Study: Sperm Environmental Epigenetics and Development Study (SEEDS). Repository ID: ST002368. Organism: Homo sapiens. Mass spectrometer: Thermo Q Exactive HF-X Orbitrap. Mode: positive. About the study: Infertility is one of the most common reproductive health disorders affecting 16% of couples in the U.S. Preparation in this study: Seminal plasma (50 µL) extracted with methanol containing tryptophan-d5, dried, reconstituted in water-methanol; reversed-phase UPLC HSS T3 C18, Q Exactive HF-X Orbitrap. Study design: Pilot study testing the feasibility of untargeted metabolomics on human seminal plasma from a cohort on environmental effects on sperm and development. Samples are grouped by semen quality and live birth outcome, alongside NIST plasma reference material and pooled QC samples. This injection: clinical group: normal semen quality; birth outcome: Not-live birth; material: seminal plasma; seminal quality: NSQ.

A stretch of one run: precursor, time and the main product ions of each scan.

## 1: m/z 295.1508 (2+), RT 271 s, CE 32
84.0445 86
86.0964 100
87.0553 21
101.0710 20
115.0502 29
132.1020 35
197.1287 21
201.0978 17
246.1160 24
255.1210 22

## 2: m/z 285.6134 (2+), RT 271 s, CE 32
84.0445 42
84.0811 15
86.0965 100
129.1388 13
173.0926 14
206.0687 12
246.1153 13
248.0977 14
276.6119 14
285.6119 70

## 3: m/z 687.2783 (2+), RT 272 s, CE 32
129.1023 4
141.0659 4
536.7336 17
537.2339 5
594.2474 16
594.7437 6
669.7638 4
678.2737 11
678.7727 7
687.2799 100

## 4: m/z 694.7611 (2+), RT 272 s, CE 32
101.0711 39
110.0714 72
129.1024 100
141.0659 42
159.0749 45
187.0720 31
642.7427 39
677.2482 39
686.2592 90
688.6481 34

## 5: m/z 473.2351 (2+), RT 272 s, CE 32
72.0807 23
74.0603 24
84.0446 36
102.0549 21
110.0715 100
120.0654 15
129.1026 18
141.0659 25
159.0768 28
237.1281 15

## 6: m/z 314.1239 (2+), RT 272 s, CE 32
86.0965 59
170.5500 21
234.5797 22
235.0721 45
248.5772 13
249.0698 18
257.5818 87
258.0830 17
297.1451 11
314.1233 100

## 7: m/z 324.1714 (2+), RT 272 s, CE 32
56.0497 23
74.0601 100
84.0444 60
102.0549 22
140.0699 24
203.1027 59
231.0984 28
304.1618 36
417.2456 89
546.2875 39

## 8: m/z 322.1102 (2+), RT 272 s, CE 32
84.0444 47
86.0964 86
101.0710 45
214.0542 41
242.5657 80
256.5627 100
257.0618 22
313.5962 21
322.1094 44
354.0498 51

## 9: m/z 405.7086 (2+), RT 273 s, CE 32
86.0965 47
87.0554 21
129.1024 28
136.0872 52
164.0820 33
292.1402 25
327.1715 22
375.1993 20
383.7139 100
384.2154 33

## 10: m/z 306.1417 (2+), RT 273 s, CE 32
84.0447 21
86.0965 100
87.0553 60
101.0714 21
115.0503 52
132.1023 23
226.5908 22
452.1844 22
480.1908 36
497.2329 35

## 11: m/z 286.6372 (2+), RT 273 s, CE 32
84.0444 100
86.0965 93
87.0551 23
115.0503 30
129.0662 18
132.1015 18
197.1291 26
246.1162 32
255.1205 23
313.1141 17

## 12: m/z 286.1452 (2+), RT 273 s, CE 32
84.0444 92
86.0965 100
87.0552 17
115.0501 28
132.1019 16
197.1297 26
246.1170 38
255.1194 22
312.1314 16
313.1118 18

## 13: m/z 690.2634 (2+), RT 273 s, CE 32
159.0758 33
324.0841 43
529.2138 34
539.7359 49
597.2523 78
597.7494 37
672.2498 48
672.7479 33
681.2605 100
681.7615 43

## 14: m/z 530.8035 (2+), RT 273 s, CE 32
84.0810 18
86.0966 31
110.0715 87
129.1024 36
156.0770 42
201.1235 100
229.1179 17
532.8024 14
682.3771 48
682.8788 14

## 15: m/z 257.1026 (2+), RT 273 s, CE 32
84.0440 41
86.0968 67
101.0709 24
162.5524 25
213.5863 26
224.9174 19
242.0972 100
242.6002 20
242.9291 74
257.1000 75

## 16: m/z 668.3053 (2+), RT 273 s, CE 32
101.0712 58
106.0504 45
129.1027 56
141.0664 64
159.0761 81
187.0723 54
193.0831 100
216.0975 71
668.3067 85
928.4323 45

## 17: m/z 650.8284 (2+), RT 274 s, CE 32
110.0715 35
129.1018 38
187.1445 100
434.1900 25
578.6067 54
578.9413 45
579.2753 25
650.8233 69
867.4229 61
867.8673 35

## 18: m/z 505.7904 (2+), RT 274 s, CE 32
70.0653 4
84.0808 14
110.0713 4
116.0702 8
129.1023 33
240.1354 3
442.2818 8
448.2617 3
505.7910 100
771.4549 4

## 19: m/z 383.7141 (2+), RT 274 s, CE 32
136.0613 4
162.0774 5
192.0513 3
206.0679 4
234.0616 6
252.0727 100
383.7148 8

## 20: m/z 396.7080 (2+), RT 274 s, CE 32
60.0445 58
70.0287 65
72.0808 68
84.0807 34
86.0966 55
106.0502 70
110.0716 35
129.1026 90
187.1081 100
536.7324 31

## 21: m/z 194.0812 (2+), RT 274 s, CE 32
72.0809 25
84.9597 26
103.9388 55
134.9589 16
135.0482 71
144.0552 87
147.9660 100
165.9767 30
185.0769 46
194.0823 61

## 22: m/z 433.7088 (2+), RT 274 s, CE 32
84.0445 29
86.0963 100
110.0708 68
116.0709 28
159.0748 26
201.1230 100
205.0816 73
494.4822 21
553.7823 20
610.8021 20

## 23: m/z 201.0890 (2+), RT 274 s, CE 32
72.0806 41
86.0963 51
135.0497 74
144.0549 100
156.1007 30
159.0137 98
173.0488 69
185.0757 60
187.0197 29
194.0814 70

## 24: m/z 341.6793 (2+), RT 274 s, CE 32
86.0966 74
110.0716 65
225.1251 25
240.1399 47
254.1350 21
273.1188 27
304.6837 21
310.6794 21
319.6842 100
320.1868 29

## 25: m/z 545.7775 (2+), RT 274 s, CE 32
84.0446 15
86.0962 6
110.0712 21
173.0933 7
252.0728 9
474.2336 7
489.2349 13
530.7724 23
531.2783 12
545.7792 100

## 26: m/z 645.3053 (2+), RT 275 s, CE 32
110.0712 27
129.1017 8
159.1125 15
273.1193 15
517.2295 8
523.2422 13
636.7915 23
645.3070 100
767.3642 26
767.8494 9

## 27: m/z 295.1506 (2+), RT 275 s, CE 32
84.0445 75
86.0968 100
115.0495 26
132.1022 44
190.8715 24
208.8824 25
218.8665 50
236.8790 37
246.1168 30
250.8936 52

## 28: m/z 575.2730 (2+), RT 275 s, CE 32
84.0444 61
84.0808 33
101.0710 66
106.0499 53
129.1022 53
175.0712 41
193.0818 100
216.0974 36
272.1237 34
742.3755 34

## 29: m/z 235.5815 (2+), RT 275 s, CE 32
86.0965 12
178.0682 33
187.0735 100
187.5749 14
190.5657 11
199.5712 13
225.0178 10
235.5816 41
243.0282 10
355.1289 10

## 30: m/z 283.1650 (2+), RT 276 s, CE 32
110.0716 26
219.1496 35
228.1545 37
237.1620 19
251.1572 39
260.1622 85
260.6628 22
274.1600 18
283.1659 100
285.0099 22

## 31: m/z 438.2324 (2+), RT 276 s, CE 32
70.0651 7
74.0601 11
84.0444 11
110.0715 8
203.1031 9
258.6663 7
323.1900 7
381.6911 23
382.1926 7
438.2316 100

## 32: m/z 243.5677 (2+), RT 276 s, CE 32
88.0394 25
90.0550 38
162.0439 17
176.0410 21
185.0464 100
185.5480 16
191.0466 20
212.0518 17
235.0551 20
337.0588 20

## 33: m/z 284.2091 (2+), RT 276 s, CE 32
110.0713 29
112.1126 22
219.6502 41
228.6559 39
237.6612 21
251.6605 50
260.6639 100
274.6624 29
284.2109 24
286.0087 30

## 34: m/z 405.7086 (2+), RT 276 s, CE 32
86.0969 21
110.0707 16
289.0773 29
317.0719 53
345.0672 100
346.0805 25
359.0822 31
360.0773 25
377.0907 53
387.0768 15

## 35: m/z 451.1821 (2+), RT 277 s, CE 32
87.0553 17
170.0449 16
187.0714 26
201.1235 57
204.0980 51
225.0183 23
229.1182 24
344.1449 16
355.1284 16
470.1563 100

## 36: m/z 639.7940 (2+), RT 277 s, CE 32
101.0710 56
106.0501 45
129.1023 48
175.0713 36
193.0819 91
216.0980 46
355.1617 100
383.1562 42
639.7966 51
853.4068 34

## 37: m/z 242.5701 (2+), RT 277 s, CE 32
88.0394 32
90.0551 52
183.9120 99
184.0486 100
184.5481 42
185.0468 55
201.9237 30
227.9369 32
228.9997 42
234.5585 32

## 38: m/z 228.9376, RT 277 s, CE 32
70.0653 8
86.0964 58
116.0706 100

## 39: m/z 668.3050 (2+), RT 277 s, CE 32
101.0709 47
106.0502 36
129.1024 46
141.0660 49
159.0766 64
187.0720 51
193.0824 87
216.0978 49
668.3057 100
928.4427 43

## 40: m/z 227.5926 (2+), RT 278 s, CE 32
86.0965 100
170.0799 13
182.5776 8
183.9124 28
185.9284 9
191.5838 12
201.9242 10
203.9398 11
210.9918 9
219.0786 20

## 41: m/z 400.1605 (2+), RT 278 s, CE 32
70.0648 37
84.0441 34
84.0809 100
86.0966 39
110.0728 83
120.0657 85
129.1024 60
156.0790 42
372.0905 69
470.1567 59

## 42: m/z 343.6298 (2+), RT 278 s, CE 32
86.0964 20
87.0553 20
88.0395 7
110.0714 3
141.1024 6
156.1019 4
183.1132 7
201.1234 100
202.1264 5
229.1181 25

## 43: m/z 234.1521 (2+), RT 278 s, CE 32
72.0809 91
86.0964 8
110.0714 30
145.0491 12
156.0768 100
156.1040 7
171.1492 9
185.1646 7
269.1609 13
368.2247 8

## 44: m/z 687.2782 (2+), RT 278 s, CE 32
110.0714 25
253.0935 9
458.1878 5
482.1637 5
483.1642 6
536.7336 13
594.2469 10
669.2487 5
678.2733 8
687.2722 100

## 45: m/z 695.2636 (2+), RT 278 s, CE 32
129.1021 17
141.0663 18
159.0764 21
187.0709 13
642.7522 16
643.2455 11
677.2517 15
686.2597 30
686.7598 18
695.2654 100

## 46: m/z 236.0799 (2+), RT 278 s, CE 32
86.0964 13
169.0637 10
178.0681 52
187.0735 100
187.5755 16
190.5651 15
206.0650 10
225.0188 16
242.0455 9
355.1235 12

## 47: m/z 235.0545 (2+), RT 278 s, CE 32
86.0964 15
169.0623 7
178.0681 53
187.0735 100
190.5648 14
199.5704 14
206.0618 8
225.0179 13
355.1306 12
373.1383 7

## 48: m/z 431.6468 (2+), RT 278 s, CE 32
86.0965 15
87.0552 21
170.0444 18
186.0876 8
187.0713 33
201.1234 100
204.0980 65
229.1180 35
343.1608 14
344.1447 23

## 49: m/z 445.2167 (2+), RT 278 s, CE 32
72.0808 19
84.0444 100
84.0805 24
86.0967 46
88.0394 19
101.0710 17
110.0717 70
129.1017 28
130.0503 26
201.1245 62

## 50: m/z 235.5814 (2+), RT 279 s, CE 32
86.0959 14
178.0681 38
187.0735 100
187.5746 12
190.5661 12
199.5720 14
206.0637 10
225.0191 14
235.5811 39
355.1290 11

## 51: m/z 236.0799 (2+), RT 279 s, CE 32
86.0964 15
169.0621 10
178.0681 36
178.5660 8
187.0735 100
187.5744 15
190.5646 10
199.5722 14
225.0188 13
355.1312 11

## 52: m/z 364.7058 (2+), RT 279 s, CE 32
70.0652 7
86.0966 8
110.0594 6
128.0709 9
222.6548 8
230.6349 9
287.1787 13
308.1639 42
308.6642 8
364.7061 100

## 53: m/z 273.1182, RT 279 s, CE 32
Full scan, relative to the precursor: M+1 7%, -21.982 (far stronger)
62.9815 1
77.9684 1
158.0195 1
160.0348 2
202.9106 1
216.0483 6
255.1059 1
258.9015 2
273.1183 100

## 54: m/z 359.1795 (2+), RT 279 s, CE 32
84.0444 100
86.0965 74
101.0709 40
110.0715 74
129.0669 16
132.1016 36
197.1305 19
243.1371 18
312.1281 16
330.1411 16

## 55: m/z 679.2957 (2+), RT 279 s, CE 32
102.0553 5
129.1025 6
141.0668 7
159.0765 10
324.0797 4
528.7457 11
529.2264 9
586.2656 11
670.2888 5
679.2971 100

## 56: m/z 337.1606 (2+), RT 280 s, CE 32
70.0652 28
84.0444 30
98.0964 29
102.0552 28
114.0553 23
152.0705 26
195.1131 24
213.1236 100
337.1618 26
433.2041 82

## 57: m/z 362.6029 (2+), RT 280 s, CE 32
110.0718 16
130.0657 100
159.0917 83
188.0692 26
194.0421 14
202.5557 25
215.5625 15
353.5994 75
354.1008 16
362.6029 48

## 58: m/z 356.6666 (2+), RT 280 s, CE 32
86.0965 4
110.0716 4
178.0725 40
224.0779 100
225.0806 9

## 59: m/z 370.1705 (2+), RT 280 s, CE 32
84.0454 36
86.0973 32
101.0719 24
117.0584 32
130.0659 58
143.0742 23
188.0722 33
304.6259 32
361.1642 100
361.6683 43

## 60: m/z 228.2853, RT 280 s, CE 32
69.0700 4
70.0652 10
86.0964 67
116.0705 100

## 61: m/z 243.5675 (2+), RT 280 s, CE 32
60.0810 4
83.0490 14
85.0284 100
101.0599 5
185.0810 62

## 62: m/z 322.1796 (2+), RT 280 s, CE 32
70.0654 9
84.0445 7
86.0965 11
166.1142 9
222.6574 15
243.6429 58
244.1438 12
291.6693 6
300.1847 100
300.6861 28

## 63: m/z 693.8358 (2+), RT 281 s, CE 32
101.0709 6
110.0714 14
129.1023 7
276.1552 8
620.3110 8
637.2946 17
637.7946 8
684.8318 5
693.8378 100
1176.5345 5

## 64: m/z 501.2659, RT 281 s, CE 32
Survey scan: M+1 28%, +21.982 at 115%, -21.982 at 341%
273.1184 100

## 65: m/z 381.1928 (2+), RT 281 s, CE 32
70.0288 22
72.0809 100
84.0811 19
87.0554 21
129.1023 76
145.0611 19
226.1192 28
239.1500 16
355.1623 18
546.2910 16

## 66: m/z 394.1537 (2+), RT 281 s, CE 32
74.0602 31
87.0555 21
88.0397 22
102.0551 35
110.0714 67
120.0654 96
130.0651 100
159.0922 29
253.0928 22
482.1631 21

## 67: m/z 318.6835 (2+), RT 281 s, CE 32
72.0809 21
84.0445 46
86.0968 27
110.0717 19
130.0494 36
220.0718 30
227.0897 71
255.1600 19
295.6799 46
318.6832 100

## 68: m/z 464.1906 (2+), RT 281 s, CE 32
70.0652 48
72.0809 63
84.0445 36
86.0965 62
405.6512 44
414.6552 37
425.8665 30
455.1856 82
455.6830 32
464.1905 100

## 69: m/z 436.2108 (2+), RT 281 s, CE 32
72.0809 100
84.0445 20
84.0808 17
118.0863 22
129.1024 57
239.1507 13
240.1341 17
337.1506 25
355.1612 51
361.2075 16

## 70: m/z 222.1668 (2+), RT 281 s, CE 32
116.0707 5
197.1030 5
207.0323 6
209.0117 3
214.1306 4
225.0429 100
227.0218 11

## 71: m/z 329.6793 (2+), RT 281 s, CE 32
70.0649 54
84.0443 19
86.0967 93
98.9845 20
148.0606 27
172.0065 22
197.0001 18
215.9966 100
301.0811 17
302.7807 20

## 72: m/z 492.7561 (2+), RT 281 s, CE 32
70.0656 34
72.0810 19
84.0448 33
84.0812 34
86.0962 40
101.0710 19
110.0713 100
129.1030 43
136.0770 28
187.1455 21

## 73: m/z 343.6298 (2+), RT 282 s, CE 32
84.0806 9
86.0965 20
87.0555 24
88.0388 11
110.0708 8
130.0651 6
141.1023 5
201.1236 100
229.1185 29
305.5988 6

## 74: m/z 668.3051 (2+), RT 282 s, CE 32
101.0707 26
129.1032 44
141.0657 28
159.0765 48
187.0718 35
193.0813 62
216.0984 47
659.2955 34
668.3058 100
928.4231 36

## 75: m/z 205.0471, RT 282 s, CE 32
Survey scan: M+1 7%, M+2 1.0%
146.0599 45
172.9865 14
186.9996 15
188.0710 100
190.9965 20
205.0481 73

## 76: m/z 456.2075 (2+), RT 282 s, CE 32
72.0810 45
84.0444 28
102.0551 25
129.1024 21
355.1588 14
397.6694 23
406.6750 14
447.2022 77
447.7042 25
456.2077 100

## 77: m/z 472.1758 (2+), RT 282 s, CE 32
70.0287 28
72.0808 100
84.0446 37
84.0807 47
129.1022 72
155.0823 24
240.1339 27
454.1621 54
463.1702 75
463.6732 22

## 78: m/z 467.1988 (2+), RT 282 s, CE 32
72.0808 25
84.0448 12
84.0808 8
86.0966 9
110.0718 15
337.1527 11
417.6606 16
458.1867 15
467.1995 100
911.4144 11

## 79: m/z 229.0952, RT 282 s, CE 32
70.0653 8
86.0965 58
116.0707 100

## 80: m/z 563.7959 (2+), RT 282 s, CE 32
84.0445 44
84.0809 58
106.0500 41
110.0715 36
129.1024 65
141.1025 16
185.0918 19
260.1241 90
563.7966 100
867.4702 34

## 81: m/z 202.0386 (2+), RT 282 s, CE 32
86.0970 32
87.0992 36
120.0153 60
121.0646 48
129.0202 100
156.1759 25
160.0159 41
174.0508 27
188.0246 25
193.0183 55

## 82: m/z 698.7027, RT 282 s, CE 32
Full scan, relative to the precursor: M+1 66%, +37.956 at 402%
70.0649 28
84.0808 100
101.0706 38
110.0713 60
129.1013 96

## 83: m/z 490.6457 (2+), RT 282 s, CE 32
84.0444 24
84.0806 35
110.0714 58
129.1030 100
130.1055 25
240.1468 31
241.1396 22
472.2606 58
473.2424 46
482.1419 23

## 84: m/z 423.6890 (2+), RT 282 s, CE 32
72.0808 24
84.0448 37
84.0810 60
86.0961 45
110.0712 100
129.1027 56
156.0774 28
195.0880 44
201.1236 45
308.1745 28

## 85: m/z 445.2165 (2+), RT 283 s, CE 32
72.0809 100
84.0443 41
84.0806 23
102.0547 24
129.1022 75
239.1498 20
240.1360 26
337.1508 23
355.1625 60
361.2052 21

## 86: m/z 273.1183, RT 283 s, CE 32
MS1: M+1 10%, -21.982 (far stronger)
62.9819 1
77.9689 1
158.0179 1
160.0349 2
202.9120 1
216.0481 5
255.1065 1
258.9023 1
273.1183 100

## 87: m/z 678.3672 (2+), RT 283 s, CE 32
110.0714 19
129.1023 19
147.0765 6
201.1234 23
229.1185 7
234.1090 7
266.1612 6
343.1611 8
414.1988 8
678.3679 100

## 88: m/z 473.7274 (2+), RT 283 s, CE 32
72.0808 68
84.0445 28
102.0550 39
129.1024 63
141.0659 77
159.0765 100
187.0717 69
240.1339 25
361.2083 25
760.3830 29

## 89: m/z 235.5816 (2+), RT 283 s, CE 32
86.0964 16
122.0789 14
169.0610 10
178.0683 25
187.0733 100
187.5751 14
199.5722 12
225.0203 9
235.5803 41
243.0300 11

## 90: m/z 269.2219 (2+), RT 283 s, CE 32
58.0653 22
81.0699 53
84.0809 27
99.0805 35
112.1122 51
251.1366 15
251.7042 19
260.7094 57
261.2093 14
269.2220 100

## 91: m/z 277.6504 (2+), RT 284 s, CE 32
74.0601 81
84.0445 57
110.0715 100
116.0708 37
120.0808 86
166.0865 72
190.0956 18
231.1133 45
251.1498 22
338.1823 26

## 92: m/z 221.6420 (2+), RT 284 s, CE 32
70.0652 67
84.9595 15
86.0963 28
104.1070 14
116.0707 100
161.0126 12
161.9619 14
197.1036 82
214.1301 85
299.2208 14

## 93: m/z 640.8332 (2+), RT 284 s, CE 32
110.0719 16
129.1020 24
166.0981 6
251.1348 5
332.1493 4
567.3036 4
631.8282 15
632.3198 11
640.8344 100
712.3578 4

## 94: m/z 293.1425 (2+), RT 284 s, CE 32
70.0653 25
110.0716 83
120.0812 100
213.1001 42
230.1295 23
231.1125 84
232.6252 49
235.1192 33
284.1360 68
310.1520 48

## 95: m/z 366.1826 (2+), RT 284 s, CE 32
84.0450 24
86.0967 70
110.0710 47
129.1018 49
169.1320 38
213.1224 100
216.1356 25
223.1551 45
251.1510 62
491.2449 56

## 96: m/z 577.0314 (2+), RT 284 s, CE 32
84.0445 100
84.0808 56
86.0964 31
87.0550 31
101.0706 31
106.0495 31
110.0716 98
129.1027 81
141.1026 28
212.1034 26

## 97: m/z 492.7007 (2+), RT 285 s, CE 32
72.0808 25
141.0657 14
159.0766 14
342.1547 19
350.1346 11
399.6690 23
434.1628 11
443.1659 38
443.6649 11
492.7013 100

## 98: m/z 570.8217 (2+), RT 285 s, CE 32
84.0808 11
86.0964 13
110.0714 28
129.1024 18
201.1234 44
229.1181 9
266.1617 8
561.8165 9
562.3130 8
570.8229 100

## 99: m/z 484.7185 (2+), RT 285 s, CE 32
72.0808 17
102.0552 13
141.0661 26
159.0766 29
187.0718 11
324.0810 12
391.6865 14
435.1886 14
484.7187 100
782.3676 16

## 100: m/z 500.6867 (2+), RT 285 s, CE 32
72.0809 23
84.0446 10
84.0809 13
129.1026 10
141.0662 16
159.0765 20
187.0727 15
273.1184 100
442.1475 11
500.6874 24
